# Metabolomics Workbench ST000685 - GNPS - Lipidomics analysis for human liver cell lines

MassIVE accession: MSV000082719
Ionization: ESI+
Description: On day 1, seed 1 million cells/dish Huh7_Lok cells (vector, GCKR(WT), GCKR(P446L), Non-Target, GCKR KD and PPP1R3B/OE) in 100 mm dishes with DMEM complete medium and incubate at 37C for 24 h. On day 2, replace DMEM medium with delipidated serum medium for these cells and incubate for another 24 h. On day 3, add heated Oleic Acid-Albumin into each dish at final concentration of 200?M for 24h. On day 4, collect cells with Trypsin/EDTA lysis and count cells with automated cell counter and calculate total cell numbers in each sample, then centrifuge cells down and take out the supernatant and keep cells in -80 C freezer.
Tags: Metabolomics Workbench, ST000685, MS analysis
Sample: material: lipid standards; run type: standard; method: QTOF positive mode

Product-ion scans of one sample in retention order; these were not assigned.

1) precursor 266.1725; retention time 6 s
ProductMz	I
266.173	999
150.026	359
149.021	272
121.030	48
231.139	36
206.086	34
115.073	32
249.166	28
165.000	28
206.071	26

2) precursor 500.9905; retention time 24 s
ProductMz	I
268.998	999
186.994	870
500.988	851
255.071	616
419.080	607
337.074	513
418.984	489
254.981	422
104.993	230
433.002	226
336.982	173
441.200	132
255.011	115
419.101	110
172.981	89
350.998	79
264.986	78
429.125	74
314.093	53
483.076	53
273.070	50
292.960	46

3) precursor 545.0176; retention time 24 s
ProductMz	I
299.008	999
545.016	606
135.002	477
463.012	357
381.089	128
268.999	111
217.080	99
186.995	90
381.011	85
217.004	81
320.936	60

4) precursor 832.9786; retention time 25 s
ProductMz	I
832.976	999
515.006	785
268.997	592
433.003	416
668.973	270
351.000	147
186.994	102
586.971	60
597.262	47
597.003	46
750.972	40
623.255	36
669.093	34

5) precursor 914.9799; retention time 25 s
ProductMz	I
914.981	999
433.004	594
268.998	463
515.005	392
597.009	249
750.975	203
186.995	80
350.997	73
422.966	69
833.003	61
668.978	55
854.989	54
832.975	42
679.019	41
905.978	32
515.073	24

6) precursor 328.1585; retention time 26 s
ProductMz	I
328.159	999
224.099	137
267.105	107
311.203	66
246.925	41
287.167	37
195.074	30
293.147	26
241.121	23
234.036	23
164.925	19
98.987	19
144.061	18
141.050	18
247.002	18
138.029	18
196.071	16
272.121	12
156.071	9
149.023	7
287.138	6
239.086	6

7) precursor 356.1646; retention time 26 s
ProductMz	I
356.164	999
224.099	129
296.131	110
167.053	105
212.098	53
155.053	36
284.133	32
210.059	22
239.086	22
138.026	17
227.083	16
267.103	15
253.145	13
169.094	13
124.047	12
83.023	11
195.073	10
150.030	10
184.079	9
256.107	9
95.023	9
243.120	8

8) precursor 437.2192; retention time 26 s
ProductMz	I
437.226	999
209.064	48
128.950	25
293.965	19
220.082	16
121.060	12

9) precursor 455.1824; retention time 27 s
ProductMz	I
455.184	999
239.083	91
395.152	89
383.148	61
311.116	55
224.098	53
414.259	32
352.958	29
353.172	29
251.085	28
267.120	26
410.967	24
395.107	23
392.952	23
326.144	21
323.114	21
222.061	18
197.079	17
352.144	15
283.131	13
219.114	6

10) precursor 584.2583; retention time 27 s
ProductMz	I
584.262	999
371.226	94
409.161	89
177.109	81
197.169	72
525.898	67
440.201	61
524.241	50
502.974	33
497.992	33
452.203	31
198.167	21
144.936	18
198.148	10

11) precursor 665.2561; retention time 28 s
ProductMz	I
665.260	999
409.165	63
663.140	44
550.217	40
549.237	40
605.120	35
578.958	31
501.037	29
622.254	28
396.972	28
368.946	25
635.258	21
128.952	16

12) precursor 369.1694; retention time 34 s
ProductMz	I
369.170	999
105.070	524
308.955	92
128.954	75
249.110	69
185.094	69
119.049	51
143.087	39
351.214	35
327.082	34
111.046	33
286.941	27
88.113	27
157.098	26
236.932	23

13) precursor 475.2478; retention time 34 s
ProductMz	I
88.113	999
89.116	277

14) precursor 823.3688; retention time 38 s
ProductMz	I
437.193	999
409.160	337
823.369	279

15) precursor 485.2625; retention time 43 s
ProductMz	I
485.263	999
71.061	634
425.129	182
443.149	67
119.086	59
340.983	47
380.992	43
425.043	26

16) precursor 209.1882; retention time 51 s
ProductMz	I
149.022	999
209.189	547
153.127	74
191.174	69
167.036	68
109.104	47
107.088	47
121.029	45
125.072	42

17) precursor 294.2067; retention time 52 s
ProductMz	I
221.116	999
161.095	706
294.209	631
203.107	366
277.179	345
165.056	129
57.072	80
179.107	64
175.111	60
137.060	58
238.120	51
136.931	46

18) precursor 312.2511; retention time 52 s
ProductMz	I
312.250	999
144.063	251
267.217	184
268.222	159
295.214	136
295.186	122
210.920	91
294.207	75
149.021	46
277.244	42
165.062	32
271.937	31
125.069	28
121.065	27
98.985	25
128.964	21
108.902	20
205.089	18
193.120	17
143.052	15

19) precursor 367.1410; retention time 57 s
ProductMz	I
367.142	999
88.114	177
89.118	15
128.955	7

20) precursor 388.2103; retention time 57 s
ProductMz	I
388.213	999
371.318	208
129.053	180
371.234	126
163.076	112
147.063	81
328.215	81
241.180	64
111.041	44
259.189	39
244.964	32
105.072	32
133.084	32
106.075	21
101.059	21
59.061	16
343.180	13
328.079	12

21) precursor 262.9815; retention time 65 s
ProductMz	I
262.981	999
104.992	614
180.979	187
203.112	103
143.055	95
101.007	88
161.064	83
204.942	70
245.199	51
244.934	45
220.970	36
203.073	35
142.993	32
161.029	27
161.022	26

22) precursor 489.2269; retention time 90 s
ProductMz	I
489.226	999
105.069	425
119.048	100
369.169	90
383.149	78
293.102	52
249.110	42
487.652	29
209.131	22
470.875	20
265.105	19
247.092	19
263.093	19
229.083	18

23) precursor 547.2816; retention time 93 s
ProductMz	I
547.277	999
59.062	185
119.085	97
530.375	55
487.234	49
421.004	25
404.232	23
292.238	18
339.002	17
515.329	14
133.066	13
89.061	13
251.147	11
133.087	11
425.047	10
421.016	9
223.180	9
193.115	9

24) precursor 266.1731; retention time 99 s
ProductMz	I
266.174	999
150.027	410
149.023	348
122.032	50
206.090	49
121.037	37
123.049	25
101.061	17

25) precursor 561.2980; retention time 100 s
ProductMz	I
561.295	999
59.061	150

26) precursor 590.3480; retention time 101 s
ProductMz	I
590.349	999
88.113	377
133.085	18
291.231	18

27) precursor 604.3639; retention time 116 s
ProductMz	I
604.363	999
88.113	251
184.073	132
532.338	40
125.000	33
327.285	21
451.212	18
86.098	14
441.323	11
569.331	10
563.276	10

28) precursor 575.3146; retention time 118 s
ProductMz	I
575.310	999
473.265	213
327.287	121
59.062	110
533.334	48
297.246	36
474.272	34
545.314	29
146.982	28
517.370	21
412.318	19
147.119	19
104.109	16
532.332	14
428.308	13
146.992	11
296.957	11

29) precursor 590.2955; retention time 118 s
ProductMz	I
590.295	999
532.337	897
473.263	458
104.108	45

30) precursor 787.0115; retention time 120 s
ProductMz	I
532.338	999
473.263	228
787.011	161
533.341	121

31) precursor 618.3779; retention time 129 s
ProductMz	I
618.380	999
88.113	241
533.342	165
474.267	56

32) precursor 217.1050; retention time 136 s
ProductMz	I
217.104	999
98.976	205
173.083	105
111.044	84
182.158	65
173.076	63
157.015	60
153.000	59
135.004	37
129.069	36

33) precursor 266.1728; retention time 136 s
ProductMz	I
266.171	999
150.026	680
149.022	548
121.027	68
115.076	40
223.971	37
164.955	32

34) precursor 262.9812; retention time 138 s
ProductMz	I
262.980	999
104.992	641
143.054	137
180.976	113
203.113	85
203.074	73
143.019	65
161.065	62
220.967	52
101.009	52
204.935	50
128.955	49
202.930	31
132.138	28

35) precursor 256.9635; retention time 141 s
ProductMz	I
256.964	999
173.127	352
98.976	324
131.081	157
214.952	131
60.083	130
164.077	121
170.097	110
154.933	109
172.941	95
240.150	93
112.924	73
197.118	67
89.036	62
240.130	59
141.117	57
57.072	53
58.079	47
232.966	42

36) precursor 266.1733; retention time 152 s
ProductMz	I
266.172	999
150.025	500
149.023	444
121.030	40
205.087	31
191.072	31
192.071	28
165.002	21

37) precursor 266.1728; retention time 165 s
ProductMz	I
266.172	999
150.026	473
149.022	446
231.160	59
165.003	40
121.027	39
122.030	36
206.090	33
107.965	29
115.071	25

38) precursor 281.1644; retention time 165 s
ProductMz	I
151.028	999
150.026	884
149.023	657
281.167	189
207.090	172
206.089	66
121.027	45

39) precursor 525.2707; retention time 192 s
ProductMz	I
465.249	999
525.271	235
391.212	169
213.003	56

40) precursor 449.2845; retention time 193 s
ProductMz	I
367.281	999
449.281	334
389.264	259
104.991	124
315.225	123

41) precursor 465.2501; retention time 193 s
ProductMz	I
465.251	999
391.211	135
405.230	80
423.235	67
409.235	56
213.005	54
375.220	36
417.211	25
393.227	25
313.273	22
194.997	22
377.115	18
301.140	11
180.978	8
405.193	6

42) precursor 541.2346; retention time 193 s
ProductMz	I
541.234	999
467.198	482
485.210	193
481.213	164
481.249	110
469.217	103
191.106	83
451.208	71
481.183	61
401.263	45
309.219	39
301.209	39
524.393	26
210.149	24
192.112	23

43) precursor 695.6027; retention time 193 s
ProductMz	I
351.306	999
695.602	243
580.537	142
635.484	73
635.411	49

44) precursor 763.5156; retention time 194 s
ProductMz	I
763.514	999
727.538	218
653.503	144
635.488	117
309.210	110
383.246	104
419.224	78
401.255	63
327.219	45
690.456	25
345.229	24
703.465	11
616.425	11
475.293	9
475.316	9
719.562	9

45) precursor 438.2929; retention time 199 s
ProductMz	I
169.025	999
421.270	981
438.297	268
239.148	214
113.000	154
421.351	132
397.293	92
378.134	87
133.086	54

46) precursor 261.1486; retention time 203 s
ProductMz	I
98.975	999
159.031	307
99.978	306
140.000	291
141.005	256
158.997	227
159.998	201
201.060	169
160.034	118
178.958	78
117.990	71
219.056	55
161.068	48
159.063	47
201.027	46

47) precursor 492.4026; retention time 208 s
ProductMz	I
102.128	999
475.296	496
363.171	426
492.402	371
419.233	254
307.110	195
251.047	120

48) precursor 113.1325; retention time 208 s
ProductMz	I
69.049	999

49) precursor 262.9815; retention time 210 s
ProductMz	I
262.981	999
104.991	582
101.009	142
203.113	89
101.951	84
161.067	83
143.055	77
180.974	66
203.073	49
139.038	39
111.007	33
204.936	30
203.085	30
220.149	26
180.952	24
132.133	24
132.138	24

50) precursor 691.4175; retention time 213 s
ProductMz	I
413.266	999
691.419	459
301.141	357

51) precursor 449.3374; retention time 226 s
ProductMz	I
59.062	999
449.337	959

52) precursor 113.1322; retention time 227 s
ProductMz	I
54.939	999

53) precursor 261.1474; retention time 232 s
ProductMz	I
98.975	999
141.005	310
140.002	309
99.978	272
159.032	271
158.996	233
160.035	203
159.999	127
201.025	112
201.062	108
177.043	98
116.987	97
159.069	96
140.964	90
200.058	77
128.953	74
220.060	73
219.075	64
202.921	62
140.988	58
178.047	58
219.021	56

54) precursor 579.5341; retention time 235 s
ProductMz	I
579.534	999
301.140	298
253.250	15

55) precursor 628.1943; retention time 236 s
ProductMz	I
371.100	999
355.068	906
628.193	585
445.118	262
223.063	254
266.998	171
281.048	161
341.018	154
429.087	139
593.155	105
297.081	77
285.009	54
299.061	46
611.167	45

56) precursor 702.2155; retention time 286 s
ProductMz	I
702.213	999
355.069	648
371.101	580
445.119	443
429.088	426
341.018	261
281.051	157
223.063	142
667.177	134
266.998	100
297.082	94
359.028	52
299.062	42
519.139	34
285.010	32
315.093	30

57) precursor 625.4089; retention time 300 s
ProductMz	I
625.409	999
105.070	179
519.332	20
607.403	12
119.048	8

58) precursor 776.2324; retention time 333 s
ProductMz	I
776.230	999
371.100	412
355.069	403
445.121	243
429.088	225
741.197	175
503.109	155
281.050	147
341.016	115
519.139	78
297.081	78
223.063	66
267.000	46
299.059	37
415.036	32
359.032	30
389.117	23
285.008	21
717.525	19
207.032	19

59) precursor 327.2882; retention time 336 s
ProductMz	I
327.290	999
98.984	324
250.999	201
174.992	187
215.025	126
152.061	114
233.036	113
153.069	97
251.046	88
168.055	51
228.091	40
286.166	38
71.086	24
57.071	21
229.099	19
171.079	19
80.976	17
57.077	17
85.103	16
95.085	15
123.115	13

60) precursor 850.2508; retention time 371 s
ProductMz	I
850.251	999
355.069	367
371.101	288
445.119	186
429.088	141
815.214	131
341.017	85
281.050	76
503.106	50
297.082	34
223.062	33
266.998	32
519.138	31
577.126	26
359.027	22
299.060	19
739.572	18
415.035	16

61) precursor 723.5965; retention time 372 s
ProductMz	I
723.595	999
664.522	321
540.530	169
184.072	63
510.519	18
516.516	16
534.522	16

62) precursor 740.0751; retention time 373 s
ProductMz	I
681.501	999
557.508	544
680.498	250
556.504	246

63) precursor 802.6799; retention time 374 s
ProductMz	I
802.678	999
715.456	597
532.234	251
445.201	181
463.211	126
223.972	60
86.097	49
742.579	46
579.542	42
731.599	38
739.565	34
717.592	28
733.472	26
